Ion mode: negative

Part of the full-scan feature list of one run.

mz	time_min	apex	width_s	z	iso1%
113.023	1.91	6.1e0	5	-	-
1080.325	1.92	6.1e0	5	-	-
358.986	1.93	7.1e0	4	-	-
134.987	1.93	6.1e0	5	-	-
1243.418	1.94	1.9e1	2	-	-
162.987	1.94	9.1e0	7	-	-
341.106	1.94	1.7e1	10	-	-
206.975	1.94	6.6e0	3	-	-
132.871	1.94	5.1e0	6	-	-
178.055	1.95	2.8e1	5	-	-
183.018	1.95	1.6e1	10	-	-
854.749	1.96	8.1e0	5	-	-
854.260	1.96	8.0e0	4	-	-
516.172	1.97	4.6e1	3	-	-
102.951	1.97	1.5e1	5	-	-
540.029	1.97	5.5e0	3	-	-
130.090	1.98	2.9e1	3	-	-
113.029	1.98	1.3e1	12	-	-
218.873	1.98	9.1e0	4	-	-
122.895	1.98	8.1e0	4	-	-
764.230	1.99	2.7e1	4	-	-
162.895	1.99	9.4e0	8	-	-
1547.506	2.00	2.3e1	3	-	-
1385.458	2.00	1.1e1	3	-	-
229.015	2.00	6.1e0	6	-	-
151.893	2.00	4.1e0	5	-	-
462.036	2.00	1.3e1	3	-	-
450.058	2.01	5.7e1	4	-	-
648.200	2.01	4.9e1	4	1	31
1160.842	2.01	2.5e1	2	-	-
103.921	2.01	1.4e1	5	-	-
134.988	2.01	8.7e0	4	-	-
1111.348	2.01	7.1e0	7	-	-
138.019	2.01	7.1e0	4	-	-
1079.342	2.02	2.7e1	4	-	-
116.929	2.02	2.1e1	16	-	-
162.059	2.03	2.9e1	4	-	-
835.230	2.03	1.1e1	4	-	-
114.057	2.04	3.5e1	4	-	-
1160.354	2.05	1.9e1	11	-	-
